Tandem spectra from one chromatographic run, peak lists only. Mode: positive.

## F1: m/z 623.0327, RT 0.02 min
289.9433=0.07, 331.9527=0.11, 351.9586=0.06, 393.9689=0.21, 413.9767=0.14, 415.9725=0.14,
455.9876=0.19, 457.9803=0.05, 475.9944=0.21, 477.9873=0.36, 540.0069=1.00, 541.0057=0.13,
558.0162=0.34, 623.0325=0.92

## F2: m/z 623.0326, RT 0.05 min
289.9413=0.06, 331.9524=0.12, 351.9596=0.10, 393.9707=0.28, 413.9742=0.15, 415.9733=0.17,
455.9867=0.22, 457.9832=0.06, 475.9930=0.23, 477.9904=0.42, 540.0064=1.00, 541.0007=0.13,
558.0162=0.37, 623.0306=0.97

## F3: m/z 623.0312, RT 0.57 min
331.9518=0.16, 351.9614=0.12, 393.9656=0.21, 395.9742=0.08, 413.9728=0.15, 415.9747=0.14,
455.9845=0.18, 475.9929=0.32, 477.9886=0.41, 478.9847=0.07, 540.0038=1.00, 541.0015=0.11,
558.0148=0.28, 623.0312=0.97

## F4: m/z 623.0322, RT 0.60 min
289.9416=0.07, 331.9496=0.08, 351.9608=0.08, 391.9709=0.07, 393.9728=0.24, 413.9785=0.14,
415.9746=0.17, 455.9870=0.19, 475.9926=0.29, 477.9866=0.34, 540.0082=1.00, 541.0121=0.13,
558.0067=0.26, 623.0272=0.93

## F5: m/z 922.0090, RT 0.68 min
126.0582=0.05, 156.0408=0.05, 221.0267=0.13, 262.9892=0.05, 352.7476=0.05, 400.0681=0.05,
477.1332=0.06, 522.0618=0.05, 677.9529=0.09, 890.3636=0.05, 922.0167=1.00

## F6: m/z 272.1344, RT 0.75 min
96.0821=0.14, 110.0341=0.25, 115.0772=0.19, 123.0943=0.11, 137.0702=0.08, 138.0303=0.13,
140.1155=0.12, 149.0679=0.08, 166.0989=1.00, 167.0953=0.12, 186.1212=0.17, 212.1032=0.86,
213.1075=0.14, 229.1295=0.08

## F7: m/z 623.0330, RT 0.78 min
269.9395=0.08, 331.9542=0.12, 351.9588=0.10, 393.9696=0.23, 413.9766=0.15, 415.9716=0.14,
455.9876=0.21, 457.9868=0.08, 475.9914=0.22, 477.9893=0.40, 540.0067=1.00, 541.0134=0.10,
558.0204=0.31, 623.0325=0.92

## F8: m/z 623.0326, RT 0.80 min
287.9466=0.07, 331.9543=0.13, 351.9639=0.09, 393.9703=0.23, 413.9767=0.20, 415.9695=0.15,
455.9863=0.22, 457.9825=0.07, 475.9921=0.26, 477.9887=0.41, 540.0062=1.00, 541.0111=0.16,
558.0157=0.36, 623.0311=0.86

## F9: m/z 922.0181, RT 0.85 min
193.1267=0.04, 359.0516=0.04, 413.9323=0.04, 472.0594=0.04, 695.0264=0.06, 790.0089=0.04,
922.0173=1.00

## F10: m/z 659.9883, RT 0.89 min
116.0740=0.05, 188.9909=0.06, 197.9978=0.06, 212.1014=0.21, 229.1213=0.05, 267.0479=0.05,
272.1354=0.14, 273.0395=0.44, 301.1423=0.24, 332.1610=0.05, 413.1862=0.10, 413.2677=1.00,
414.2675=0.15, 415.3112=0.04

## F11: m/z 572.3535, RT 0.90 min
115.0352=0.07, 171.0027=0.07, 180.0576=0.11, 182.0759=0.52, 183.0849=0.10, 189.0215=0.17,
241.0042=0.08, 301.1427=0.37, 302.1336=0.08, 413.1530=0.06, 413.1994=0.17, 413.2628=1.00,
414.2645=0.44, 415.2699=0.11

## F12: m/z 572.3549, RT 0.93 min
149.0261=0.05, 163.0390=0.06, 180.0601=0.16, 182.0525=0.09, 182.0788=0.23, 183.0721=0.06,
189.0152=0.15, 259.0127=0.05, 301.1414=0.33, 355.2285=0.05, 413.1841=0.10, 413.2630=1.00,
414.2678=0.36, 415.2552=0.10

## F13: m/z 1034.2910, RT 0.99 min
182.0843=0.08, 273.0511=0.05, 301.1425=0.13, 413.1475=0.04, 413.2640=1.00, 414.2083=0.07,
414.2701=0.24, 595.0634=0.04, 687.0582=0.03, 776.9821=0.04

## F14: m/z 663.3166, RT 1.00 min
114.0698=0.04, 171.0071=0.06, 189.0141=0.04, 273.0378=0.49, 274.0439=0.10, 275.0414=0.06,
301.1407=0.23, 302.1509=0.05, 413.2638=1.00, 414.2710=0.29, 415.2634=0.08, 454.3066=0.04,
486.0847=0.03, 622.0376=0.06

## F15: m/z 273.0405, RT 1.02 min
98.0179=0.05, 107.0646=0.05, 130.0378=0.05, 166.0973=0.19, 184.0789=0.05, 187.0861=0.13,
188.0955=0.10, 212.0933=0.10, 213.1002=0.07, 215.0805=0.44, 216.0478=0.11, 216.0900=1.00,
217.0730=0.06, 229.1022=0.10

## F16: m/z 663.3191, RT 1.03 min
189.0154=0.11, 272.9890=0.04, 273.0439=0.50, 274.0477=0.06, 275.0378=0.03, 301.1379=0.21,
302.1375=0.06, 413.2648=1.00, 414.2757=0.23, 415.2434=0.03, 415.2704=0.05, 454.2945=0.03,
621.9754=0.03, 622.0399=0.03

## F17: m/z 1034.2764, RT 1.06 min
112.9620=0.03, 188.9744=0.03, 218.9704=0.03, 274.0031=0.03, 299.0695=0.04, 301.0934=0.03,
301.1470=0.13, 302.1334=0.05, 413.2605=1.00, 414.2258=0.08, 414.2650=0.30, 415.2708=0.04,
644.0085=0.04, 679.0443=0.03

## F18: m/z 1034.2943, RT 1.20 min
218.9462=0.03, 250.0774=0.04, 273.0442=0.05, 301.1319=0.14, 302.1395=0.04, 348.0590=0.03,
413.2651=1.00, 414.2716=0.25, 415.2806=0.04, 431.2745=0.03, 644.0128=0.05, 649.0391=0.03,
696.9210=0.03

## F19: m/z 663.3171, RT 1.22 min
189.0169=0.07, 272.9655=0.02, 273.0393=0.51, 274.0450=0.11, 275.0347=0.02, 301.1346=0.15,
302.1502=0.03, 413.2655=1.00, 414.2650=0.28, 415.2627=0.05

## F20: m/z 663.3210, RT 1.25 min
189.0181=0.08, 273.0419=0.48, 274.0422=0.09, 275.0266=0.03, 301.1018=0.05, 301.1392=0.17,
302.1434=0.04, 413.2644=1.00, 414.2646=0.23, 415.2672=0.06, 454.2725=0.02

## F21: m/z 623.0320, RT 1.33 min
289.9442=0.08, 331.9520=0.12, 351.9598=0.08, 393.9703=0.23, 413.9756=0.13, 415.9689=0.13,
455.9882=0.19, 457.9812=0.07, 475.9935=0.23, 477.9887=0.42, 540.0043=1.00, 541.0096=0.11,
558.0162=0.34, 623.0311=0.94

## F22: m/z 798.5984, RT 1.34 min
148.9546=0.04, 149.0248=0.90, 150.0301=0.09, 167.0068=0.04, 167.0374=0.31, 168.0446=0.05,
189.0156=0.05, 279.1543=0.15, 301.1365=0.18, 391.2775=0.05, 413.1861=0.05, 413.2611=1.00,
414.2269=0.04, 454.3245=0.04

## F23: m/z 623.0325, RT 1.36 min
289.9434=0.08, 331.9488=0.11, 351.9623=0.09, 393.9718=0.23, 413.9776=0.15, 415.9761=0.17,
455.9849=0.19, 457.9846=0.06, 475.9924=0.22, 477.9881=0.40, 540.0042=0.97, 541.0094=0.13,
558.0168=0.39, 623.0322=1.00

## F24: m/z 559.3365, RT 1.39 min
169.0618=0.08, 171.0114=0.02, 189.0160=0.08, 301.1370=0.34, 302.1500=0.08, 413.2640=1.00,
414.2711=0.28, 415.2727=0.05, 454.3000=0.03

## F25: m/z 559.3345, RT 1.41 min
169.0513=0.04, 171.0103=0.02, 189.0136=0.08, 301.0991=0.04, 301.1377=0.22, 302.1426=0.04,
413.1603=0.02, 413.2640=1.00, 414.2039=0.03, 414.2707=0.26, 415.2514=0.02, 415.2798=0.02

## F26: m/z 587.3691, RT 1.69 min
133.9446=0.06, 154.0850=0.13, 189.0118=0.06, 197.0893=0.26, 278.0639=0.06, 301.1391=0.17,
303.2098=0.05, 315.0431=0.05, 340.0694=0.05, 343.0500=0.05, 413.2064=0.22, 413.2662=1.00,
414.2640=0.32

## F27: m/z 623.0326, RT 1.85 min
289.9405=0.07, 331.9521=0.11, 351.9570=0.09, 353.9517=0.07, 393.9684=0.18, 413.9760=0.12,
415.9756=0.13, 455.9883=0.17, 475.9931=0.21, 477.9908=0.39, 540.0061=0.88, 541.0082=0.14,
558.0179=0.32, 623.0312=1.00

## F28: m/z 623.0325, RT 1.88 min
289.9389=0.07, 331.9514=0.12, 351.9605=0.08, 393.9686=0.22, 413.9736=0.14, 415.9730=0.13,
455.9880=0.18, 457.9805=0.06, 475.9935=0.21, 477.9893=0.34, 540.0062=1.00, 541.0080=0.13,
558.0148=0.32, 623.0321=0.88

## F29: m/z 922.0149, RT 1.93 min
287.0874=0.03, 288.0932=0.02, 309.0918=0.04, 367.0198=0.03, 675.9143=0.03, 677.9619=0.04,
715.6346=0.02, 789.9526=0.03, 922.0170=1.00

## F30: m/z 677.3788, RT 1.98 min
151.0404=0.02, 152.0303=0.05, 169.0563=0.02, 270.0698=0.11, 271.0792=0.04, 283.1524=0.03,
286.9996=0.03, 287.1007=1.00, 288.1025=0.18, 289.1021=0.03, 307.0269=0.02, 413.2591=0.04

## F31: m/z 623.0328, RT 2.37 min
289.9395=0.06, 331.9534=0.10, 351.9607=0.08, 353.9535=0.07, 393.9673=0.23, 413.9750=0.16,
415.9734=0.17, 455.9868=0.18, 475.9948=0.25, 477.9863=0.38, 540.0051=0.94, 541.0057=0.12,
558.0151=0.32, 623.0316=1.00

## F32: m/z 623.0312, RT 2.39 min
289.9396=0.06, 331.9537=0.11, 351.9604=0.12, 393.9662=0.21, 413.9782=0.18, 415.9735=0.16,
455.9862=0.23, 457.9850=0.07, 475.9935=0.20, 477.9882=0.34, 540.0054=0.99, 541.0098=0.13,
558.0161=0.32, 623.0333=1.00

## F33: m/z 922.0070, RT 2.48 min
281.0889=0.02, 301.0759=0.16, 302.0767=0.04, 303.0618=0.03, 385.1270=0.03, 387.0936=0.02,
493.1959=0.03, 763.2709=0.02, 922.0085=1.00

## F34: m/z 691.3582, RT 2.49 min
146.0728=0.03, 189.0240=0.04, 243.0991=0.02, 300.9804=0.02, 301.0710=1.00, 301.1387=0.11,
302.0719=0.12, 302.1462=0.02, 303.0662=0.10, 353.1233=0.03, 413.2649=0.61, 414.2639=0.10,
415.2841=0.04, 497.9944=0.03

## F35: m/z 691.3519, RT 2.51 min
226.0227=0.02, 301.0708=1.00, 301.1389=0.08, 302.0755=0.12, 303.0749=0.09, 413.2623=0.40,
414.2690=0.06

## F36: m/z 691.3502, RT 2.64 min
226.0210=0.03, 301.0711=1.00, 301.1392=0.06, 302.0760=0.15, 303.0702=0.06, 413.2654=0.46,
414.2646=0.09, 415.2769=0.02

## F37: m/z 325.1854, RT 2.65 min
111.0560=0.05, 124.1143=0.06, 132.0752=0.31, 136.0873=0.07, 138.1246=0.11, 152.0657=0.10,
152.1130=0.05, 153.0710=0.07, 166.1213=0.11, 182.0925=0.47, 194.0478=0.05, 194.1180=1.00,
195.1221=0.10, 233.0311=0.07

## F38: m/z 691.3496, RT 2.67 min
226.0264=0.03, 300.9989=0.04, 301.0719=1.00, 301.1377=0.07, 302.0740=0.17, 303.0714=0.06,
319.0873=0.02, 413.2609=0.47, 414.2672=0.10

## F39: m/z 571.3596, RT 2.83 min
181.0835=0.11, 182.0842=0.05, 182.1305=0.04, 189.0131=0.10, 213.0946=0.04, 215.0805=0.04,
301.1438=0.25, 302.1361=0.05, 321.6895=0.04, 410.2530=0.06, 413.2654=1.00, 414.2049=0.04,
414.2688=0.33, 551.3041=0.04

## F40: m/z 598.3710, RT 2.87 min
114.0673=0.07, 189.0252=0.08, 204.0602=0.09, 210.0868=0.08, 231.1055=0.06, 301.1452=0.38,
319.0873=0.08, 331.2067=0.06, 361.0994=0.05, 391.1346=0.05, 413.1659=0.05, 413.2632=1.00,
414.2688=0.39, 491.1981=0.08

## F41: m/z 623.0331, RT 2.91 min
289.9432=0.07, 331.9522=0.15, 351.9578=0.07, 393.9699=0.24, 413.9751=0.15, 415.9730=0.14,
455.9873=0.19, 457.9831=0.09, 475.9940=0.23, 477.9878=0.40, 540.0056=1.00, 541.0093=0.13,
558.0176=0.35, 623.0306=0.86

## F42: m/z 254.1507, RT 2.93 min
98.0596=0.06, 124.1134=0.07, 126.0955=0.05, 138.1279=0.23, 151.0843=0.07, 152.1029=0.13,
166.1216=0.26, 178.0344=0.04, 193.1313=0.09, 194.0721=0.06, 194.1149=1.00, 195.1215=0.21,
207.1486=0.12, 237.1219=0.06

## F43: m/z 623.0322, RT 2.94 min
331.9527=0.12, 351.9633=0.10, 353.9532=0.08, 393.9715=0.21, 413.9792=0.13, 415.9704=0.16,
455.9871=0.20, 457.9834=0.07, 475.9916=0.23, 477.9893=0.42, 540.0058=1.00, 541.0072=0.10,
558.0175=0.32, 623.0306=0.89

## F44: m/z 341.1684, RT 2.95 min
126.0952=0.03, 134.0654=0.02, 136.0787=0.02, 138.0539=0.20, 139.0525=0.03, 152.0685=0.18,
180.0639=1.00, 181.0704=0.18, 182.0645=0.03, 198.0798=0.10, 199.0797=0.04, 252.1100=0.02

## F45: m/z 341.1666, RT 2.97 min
126.0900=0.05, 136.0692=0.06, 138.0555=0.23, 152.0518=0.06, 152.0702=0.14, 167.0253=0.06,
180.0648=1.00, 181.0716=0.13, 198.0722=0.26, 215.0769=0.06, 232.1012=0.05, 237.0521=0.05,
261.0849=0.07, 326.9828=0.07

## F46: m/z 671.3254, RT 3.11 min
164.0724=0.03, 182.0759=0.05, 204.0564=0.06, 229.1003=0.04, 265.1318=0.03, 283.1103=0.03,
283.1500=0.17, 330.1422=0.03, 345.1461=0.05, 347.0811=0.05, 347.1573=1.00, 348.1645=0.11,
349.1614=0.03, 413.2547=0.06

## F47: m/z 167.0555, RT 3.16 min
115.0069=0.13, 133.0110=0.53, 149.0325=0.12, 151.0249=1.00, 152.0251=0.12, 153.0010=0.12,
153.0287=0.19, 156.9962=0.20, 167.0536=0.18

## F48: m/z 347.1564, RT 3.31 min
149.0780=0.04, 164.0724=0.09, 165.0699=0.04, 182.0789=0.04, 204.0616=1.00, 205.0685=0.13,
241.1017=0.06, 256.0482=0.16, 256.0984=0.04, 257.0619=0.05, 257.0967=0.05, 269.0728=0.04,
287.1030=0.04, 347.1558=0.96

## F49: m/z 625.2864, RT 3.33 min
164.0710=0.09, 182.0816=0.12, 241.0954=0.06, 255.1118=1.00, 256.1147=0.15, 257.1254=0.05,
283.1074=0.12, 301.1169=0.74, 302.1209=0.13, 477.9869=0.06, 540.0054=0.11, 558.0148=0.04,
622.0294=0.64, 623.0310=0.27

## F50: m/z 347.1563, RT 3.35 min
148.0770=0.12, 149.0746=0.04, 164.0708=0.22, 165.0757=0.05, 204.0625=0.94, 205.0659=0.11,
220.0263=0.04, 228.0531=0.05, 238.0317=0.04, 256.0452=0.19, 257.0532=0.09, 258.0443=0.06,
286.0494=0.05, 347.1557=1.00

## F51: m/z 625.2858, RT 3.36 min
255.1124=0.17, 301.1157=0.14, 351.9549=0.03, 393.9721=0.04, 413.9755=0.04, 415.9739=0.03,
455.9854=0.05, 475.9931=0.05, 477.9906=0.09, 540.0090=0.22, 541.0076=0.05, 558.0188=0.06,
622.0282=1.00, 623.0341=0.39

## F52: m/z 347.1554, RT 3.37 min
136.0759=0.10, 148.0071=0.08, 164.0691=0.17, 204.0632=0.96, 213.1030=0.09, 226.0791=0.20,
227.0907=0.09, 241.0979=0.15, 242.1108=0.08, 256.0518=0.11, 256.1047=0.11, 268.0923=0.08,
301.1131=0.13, 347.1567=1.00

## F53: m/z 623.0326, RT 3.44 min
255.1126=0.71, 256.1156=0.42, 301.1164=0.49, 302.1195=0.35, 393.9682=0.18, 413.9745=0.14,
415.9714=0.14, 455.9879=0.20, 475.9929=0.18, 477.9886=0.38, 540.0065=1.00, 541.0113=0.14,
558.0162=0.33, 623.0322=0.89

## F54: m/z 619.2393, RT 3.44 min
227.1175=0.04, 241.0938=0.05, 255.1116=1.00, 256.1152=0.17, 257.1248=0.06, 283.1079=0.12,
301.1164=0.73, 302.1176=0.14, 393.9668=0.06, 455.9839=0.05, 475.9935=0.05, 477.9899=0.11,
540.0067=0.25, 558.0161=0.09

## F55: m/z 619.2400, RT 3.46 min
255.1112=1.00, 256.1133=0.18, 283.1064=0.15, 301.1165=0.66, 302.1175=0.13, 393.9701=0.18,
413.9778=0.11, 415.9711=0.12, 455.9902=0.14, 475.9905=0.20, 477.9901=0.35, 540.0076=0.88,
541.0145=0.08, 558.0225=0.28

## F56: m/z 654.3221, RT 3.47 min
126.0647=0.07, 170.0563=0.84, 171.0606=0.06, 172.0714=1.00, 173.0751=0.11, 253.1927=0.31,
271.2055=0.32, 289.2161=0.06, 331.1594=0.06, 447.2350=0.37, 448.2411=0.12, 460.2791=0.08,
478.2939=0.06, 654.3173=0.14

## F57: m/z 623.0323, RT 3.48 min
289.9413=0.07, 331.9513=0.13, 351.9619=0.10, 393.9692=0.23, 413.9774=0.18, 415.9755=0.17,
455.9894=0.20, 457.9841=0.07, 475.9962=0.26, 477.9897=0.41, 540.0044=1.00, 541.0093=0.12,
558.0143=0.34, 623.0341=0.89

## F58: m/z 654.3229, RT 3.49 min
170.0564=0.72, 171.0582=0.07, 172.0715=1.00, 173.0676=0.06, 253.1938=0.30, 254.1984=0.07,
271.2063=0.25, 331.1610=0.12, 413.2646=0.07, 447.1694=0.06, 447.2381=0.33, 448.2499=0.10,
460.2811=0.07, 654.3257=0.11

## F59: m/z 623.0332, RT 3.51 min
289.9445=0.08, 331.9528=0.12, 351.9581=0.08, 393.9696=0.23, 413.9748=0.15, 415.9747=0.15,
455.9909=0.23, 457.9810=0.07, 475.9889=0.22, 477.9887=0.39, 540.0053=0.95, 541.0089=0.12,
558.0164=0.33, 623.0331=1.00

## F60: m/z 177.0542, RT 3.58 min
107.0058=0.04, 111.0468=0.06, 115.0577=0.05, 115.0837=0.05, 121.0299=0.45, 122.0316=0.06,
136.0781=0.05, 149.0232=1.00, 150.0257=0.13

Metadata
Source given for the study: animalia
Acquired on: maXis
Preparation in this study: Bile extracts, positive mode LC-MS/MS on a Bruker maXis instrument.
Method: positive mode LC-MS/MS, maXis
Material: bile
Title: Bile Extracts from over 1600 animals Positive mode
